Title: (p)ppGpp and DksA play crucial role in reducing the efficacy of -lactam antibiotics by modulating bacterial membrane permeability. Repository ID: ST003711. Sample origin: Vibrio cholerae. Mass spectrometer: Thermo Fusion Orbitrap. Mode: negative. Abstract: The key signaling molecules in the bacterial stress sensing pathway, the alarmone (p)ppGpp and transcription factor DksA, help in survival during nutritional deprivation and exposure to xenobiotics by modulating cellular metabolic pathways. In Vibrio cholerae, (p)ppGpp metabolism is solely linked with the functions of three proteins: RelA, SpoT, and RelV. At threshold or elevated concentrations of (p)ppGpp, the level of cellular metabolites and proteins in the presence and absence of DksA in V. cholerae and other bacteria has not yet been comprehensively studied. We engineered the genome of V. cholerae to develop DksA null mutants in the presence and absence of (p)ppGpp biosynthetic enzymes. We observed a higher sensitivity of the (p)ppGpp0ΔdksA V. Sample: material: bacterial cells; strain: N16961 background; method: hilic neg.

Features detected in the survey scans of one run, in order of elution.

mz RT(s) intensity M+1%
85.0042 170 6.5e3 -
203.0506 170 5.4e3 -
104.9537 170 5.4e3 -
225.0980 172 3.0e4 -
518.1631 172 2.7e4 -
541.1903 172 2.3e4 -
111.0450 172 8.7e3 -
719.4873 172 8.6e3 -
290.8405 172 8.5e3 -
283.7862 172 7.5e3 -
141.0556 172 6.7e3 -
276.8248 172 6.7e3 -
434.9350 173 3.8e4 -
153.8685 173 3.7e4 -
195.0510 173 2.3e4 -
430.1106 173 8.6e3 -
241.1811 173 5.6e3 -
255.1239 173 5.2e3 -
495.8912 175 5.8e4 -
332.0521 175 5.0e4 -
571.8209 175 4.0e4 -
436.9320 175 3.9e4 -
316.1879 175 3.7e4 -
384.0027 175 3.1e4 -
405.9846 175 2.8e4 -
569.8237 175 2.6e4 -
499.8856 175 2.6e4 -
573.8181 175 2.5e4 -
407.9817 175 2.5e4 -
130.0508 175 2.4e4 -
375.0448 175 2.3e4 -
645.7538 175 2.3e4 -
481.9142 175 2.3e4 -
479.9172 175 2.0e4 -
647.7512 175 2.0e4 -
385.9997 175 1.8e4 -
425.9532 175 1.8e4 -
555.8468 175 1.7e4 -
334.0491 175 1.5e4 -
721.6835 175 1.4e4 -
446.0030 175 1.4e4 -
354.0196 175 1.4e4 -
719.6865 175 1.2e4 -
553.8499 175 1.2e4 -
629.7794 175 1.2e4 -
356.0176 175 1.1e4 -
372.0240 175 9.0e3 -
408.1513 175 8.3e3 -
140.9860 175 6.8e3 -
149.0454 177 5.2e4 -
71.0137 177 2.7e4 -
326.2088 177 1.6e4 -
401.2408 177 9.9e3 -
266.7962 177 8.4e3 -
161.0090 177 7.0e3 -
284.0542 179 5.5e4 -
187.0192 179 4.7e4 -
209.0667 179 3.3e4 -
390.2037 179 2.1e4 -
149.0607 179 1.4e4 -
172.0614 179 1.2e4 -
988.1087 179 1.2e4 -
393.1912 179 1.1e4 -
223.0824 179 1.1e4 -
300.8693 179 8.5e3 -
371.2302 179 8.4e3 -
201.1133 179 8.0e3 -
674.4068 179 7.6e3 -
175.0611 179 7.3e3 -
524.5442 179 6.7e3 -
280.8118 179 6.4e3 -
292.8378 179 6.4e3 -
179.0452 179 6.3e3 -
500.6593 179 6.0e3 -
118.0409 179 5.2e3 -
118.9694 179 4.9e3 -
129.0919 181 3.2e4 -
556.4920 181 2.4e4 -
558.4893 181 2.4e4 -
300.1928 181 2.3e4 -
199.0378 181 2.3e4 -
554.4949 181 2.0e4 -
297.2437 181 1.2e4 -
692.3779 181 1.2e4 -
509.5786 181 8.6e3 -
133.0141 181 8.5e3 -
342.7260 181 6.3e3 -
200.1737 181 5.7e3 -
302.1723 182 4.9e4 -
88.0402 182 4.7e4 -
99.0086 182 2.8e4 -
229.1559 182 2.5e4 -
387.2252 182 2.4e4 -
191.1077 182 1.6e4 -
135.0450 182 1.3e4 -
338.1490 182 9.3e3 -
158.1266 182 7.3e3 -
285.2712 182 6.0e3 -
314.8849 182 5.0e3 -
188.0928 184 4.0e4 -
261.1246 184 2.9e4 -
144.0301 184 2.9e4 -
197.0092 184 2.2e4 -
324.1335 184 2.2e4 -
85.0293 184 1.9e4 -
249.0916 184 1.9e4 -
126.0195 184 1.7e4 -
234.9992 184 1.1e4 -
177.0920 184 1.1e4 -
397.2458 184 8.4e3 -
108.0214 184 6.3e3 -
326.9030 184 5.6e3 -
211.1340 184 4.9e3 -
318.1672 186 5.5e4 -
161.0454 186 4.6e4 -
327.0948 186 4.2e4 -
444.2466 186 3.9e4 -
258.1461 186 3.2e4 -
272.1618 186 3.1e4 -
171.0661 186 3.0e4 -
129.0192 186 2.9e4 -
163.0611 186 1.9e4 -
99.0450 186 1.6e4 -
143.0348 186 1.6e4 -
414.2364 186 1.2e4 -
156.0666 186 1.1e4 -
458.2623 186 1.0e4 -
277.9922 186 9.4e3 -
173.0455 186 8.6e3 -
127.0763 186 8.3e3 -
125.0355 186 7.5e3 -
82.0296 186 5.1e3 -
187.1088 188 4.5e4 -
132.0301 188 3.7e4 -
185.9939 188 3.6e4 -
250.9732 188 3.2e4 -
154.9655 188 3.2e4 -
229.0831 188 2.7e4 -
141.9237 188 2.6e4 -
329.1832 188 2.4e4 -
232.0827 188 2.4e4 -
103.0035 188 2.3e4 -
292.1305 188 2.1e4 -
315.1676 188 1.9e4 -
98.9667 188 1.8e4 -
178.9518 188 1.6e4 -
112.9878 188 1.4e4 -
328.1881 188 1.3e4 -
375.1311 188 1.1e4 -
252.9703 188 8.7e3 -
159.0298 188 8.6e3 -
189.0404 188 8.0e3 -
158.9117 188 7.3e3 -
346.9283 188 7.1e3 -
160.9113 188 7.0e3 -
312.1931 188 6.9e3 -
147.0297 188 6.8e3 -
435.1524 188 6.1e3 -
96.9696 189 5.7e4 -
311.1688 189 5.4e4 -
247.1705 189 4.1e4 19
205.1598 189 2.4e4 -
297.1532 189 2.2e4 -
242.9855 189 1.9e4 -
313.0792 189 1.9e4 -
467.2441 189 1.8e4 28
298.1775 189 1.6e4 -
345.1781 189 1.1e4 -
257.2400 189 7.6e3 -
380.8894 189 7.5e3 -
433.6486 189 7.5e3 -
212.0751 189 7.3e3 -
372.9884 189 7.0e3 -
254.9681 189 5.9e3 -
435.6460 189 5.6e3 -
85.9994 189 5.1e3 -
157.1233 191 4.8e4 -
411.1079 191 4.7e4 -
408.6269 191 4.6e4 -
293.0660 191 4.4e4 -
482.5595 191 4.3e4 -
359.1251 191 4.3e4 -
336.6916 191 3.9e4 -
406.6296 191 3.7e4 -
480.5622 191 3.7e4 -
304.0634 191 3.6e4 -
484.5569 191 3.0e4 -
706.3546 191 2.0e4 -
413.1051 191 1.9e4 -
332.0772 191 1.8e4 -
295.0631 191 1.7e4 -
359.1938 191 1.6e4 -
486.5541 191 1.6e4 -
560.4867 191 1.6e4 -
304.1517 191 1.5e4 -
269.2488 191 1.4e4 -
628.4276 191 1.4e4 -
478.5650 191 1.4e4 -
257.0893 191 1.1e4 -
262.0602 191 1.1e4 -
361.7133 191 8.5e3 -
276.9659 191 8.3e3 -
286.1046 191 7.9e3 -
114.9339 191 7.8e3 -
226.0834 191 7.5e3 -
457.2669 191 6.6e3 -
93.0344 191 6.6e3 -
135.9208 193 5.2e4 -
119.9468 193 5.1e4 -
220.9711 193 3.6e4 -
341.0272 193 3.1e4 -
556.4920 193 2.8e4 -
358.9984 193 2.6e4 -
319.0452 193 2.5e4 -
314.7259 193 2.4e4 -
558.4893 193 2.3e4 -
146.9658 193 2.3e4 -
540.5179 193 2.1e4 -
410.6241 193 2.1e4 -
151.0260 193 1.8e4 -
542.5152 193 1.8e4 -
690.3807 193 1.8e4 -
137.9178 193 1.7e4 -
630.4247 193 1.6e4 -
704.3574 193 1.6e4 -
688.3833 193 1.5e4 -
616.4481 193 1.5e4 -
468.5825 193 1.5e4 -
614.4505 193 1.4e4 -
381.0457 193 1.4e4 -
708.3519 193 1.3e4 -
359.7161 193 1.2e4 -
121.9439 193 1.2e4 -
284.0657 193 1.2e4 -
162.9398 193 1.2e4 -
507.5812 193 1.2e4 -
430.9338 193 1.1e4 -
618.4454 193 9.5e3 -
357.7188 193 9.2e3 -
300.7490 193 8.5e3 -
314.7310 193 8.4e3 -
285.7834 193 8.4e3 -
322.0813 193 8.0e3 -
302.7463 193 6.8e3 -
343.7420 193 6.8e3 -
320.0849 193 6.4e3 -
392.1830 193 6.2e3 -
524.5444 193 5.8e3 -
102.9566 195 2.0e4 -
250.1450 195 1.8e4 -
268.7933 195 1.2e4 -
141.0920 195 8.0e3 -
672.4099 195 7.0e3 -
710.3492 195 6.4e3 -
408.9465 195 5.8e3 -
562.8041 196 1.9e4 -
674.7106 196 1.3e4 -
600.7783 196 1.1e4 -
676.7080 196 1.0e4 -
712.6666 196 8.6e3 -
348.9254 196 7.0e3 -
490.8687 198 4.6e4 -
488.8714 198 4.2e4 -
450.9155 198 3.8e4 -
492.8659 198 2.2e4 -
564.8012 198 2.1e4 -
454.9099 198 1.8e4 -
566.7983 198 1.6e4 -
472.8974 198 1.3e4 -
638.7340 198 1.3e4 -
548.8273 198 1.3e4 -
526.8454 198 1.1e4 -
714.6636 198 9.3e3 -
524.8482 198 7.1e3 -
108.0215 198 7.0e3 -
476.8919 198 6.5e3 -
622.7601 198 6.2e3 -
203.1037 198 5.1e3 -
434.2662 200 5.7e4 -
134.8647 200 4.6e4 -
452.9127 200 4.4e4 -
374.2450 200 4.1e4 -
134.8659 200 3.1e4 -
304.0476 200 2.4e4 -
398.9648 200 2.2e4 -
400.9621 200 2.0e4 -
418.9335 200 1.5e4 -
474.8946 200 1.4e4 -
760.9468 200 9.5e3 -
167.8366 200 9.5e3 -
870.8570 200 8.4e3 -
866.8610 200 8.4e3 -
399.0772 200 8.3e3 -
494.8636 200 7.8e3 -
417.9395 200 7.8e3 -
550.8244 200 6.6e3 -
757.9550 200 6.0e3 -
379.9834 200 5.3e3 -
136.8919 202 5.0e4 -
254.0802 202 4.6e4 -
647.0610 202 3.7e4 -
463.0278 202 1.7e4 -
256.0776 202 1.4e4 -
686.0204 202 1.3e4 -
373.1003 202 8.4e3 -
281.0989 202 7.9e3 -
778.9343 202 6.0e3 -
718.9965 204 2.4e4 37
522.9447 204 1.1e4 -
445.1215 204 1.1e4 -
357.2146 204 1.1e4 -
213.1861 204 8.6e3 -
385.0094 204 7.5e3 -
326.0357 204 7.3e3 -
331.0666 204 5.2e3 -
346.9998 205 1.1e4 -
423.0094 205 1.0e4 -
408.9937 205 9.2e3 -
222.0634 205 8.8e3 -
834.8796 205 8.5e3 -
377.9863 205 8.0e3 -
436.9387 205 7.2e3 -
424.9677 207 3.4e4 14
327.0293 207 1.9e4 -
103.0399 207 1.6e4 -
267.1141 207 1.5e4 -
915.1229 207 1.3e4 -
721.9784 207 8.5e3 -
96.0089 207 8.0e3 -
596.8771 207 6.7e3 -
429.9123 207 5.5e3 -
804.2382 207 5.2e3 -
861.1940 207 5.1e3 -
378.9801 209 4.6e4 -
335.0611 209 3.3e4 14
557.1363 209 1.7e4 -
705.0015 209 1.4e4 -
868.8597 209 1.3e4 -
667.0461 209 1.3e4 -
669.0428 209 9.9e3 -
345.0015 209 9.7e3 -
649.0583 209 8.2e3 -
794.9078 209 8.2e3 -
917.1218 209 6.9e3 -
508.9290 209 6.7e3 -
307.0518 209 6.4e3 -
361.0090 209 5.7e3 -
175.0611 209 5.6e3 -
506.9706 209 5.4e3 -
595.1104 209 5.3e3 -
451.0101 209 5.1e3 -
987.0771 209 5.0e3 -
201.8020 209 5.0e3 -
685.0168 211 4.3e4 -
349.0767 211 3.8e4 -
722.9729 211 3.2e4 24
152.9957 211 2.9e4 -
438.9832 211 2.8e4 -
758.9495 211 2.2e4 24
756.9521 211 2.1e4 -
657.0720 211 2.1e4 -
687.0139 211 1.3e4 -
878.1709 211 1.3e4 -
731.0047 211 1.2e4 -
397.0801 211 9.7e3 -
306.0446 211 9.2e3 -
348.9978 211 9.1e3 -
441.9578 211 8.3e3 -
352.0512 211 6.9e3 -
733.0019 211 5.9e3 -
352.0900 211 5.7e3 -
747.0179 211 5.4e3 -
715.0304 211 5.1e3 -
683.0197 212 5.8e4 -
645.0639 212 5.5e4 23
256.0594 212 3.4e4 -
649.0404 212 2.7e4 -
720.9937 212 2.7e4 21
267.1275 212 2.2e4 -
367.0487 212 2.2e4 -
267.0216 212 2.0e4 -
434.9964 212 1.8e4 -
593.1132 212 1.6e4 -
951.1006 212 1.4e4 52
796.9049 212 1.1e4 -
706.9991 212 9.9e3 -
703.0222 212 7.0e3 -
636.1060 212 6.3e3 -
632.0724 212 5.7e3 -
641.0981 212 5.7e3 -
755.0489 212 5.2e3 -
491.8721 212 5.1e3 -
325.0323 214 5.4e4 -
449.0121 214 3.0e4 20
879.1675 214 1.5e4 -
426.9650 214 1.5e4 -
841.1910 214 1.5e4 51
353.0332 214 1.5e4 -
440.9806 214 1.3e4 -
433.0382 214 9.7e3 -
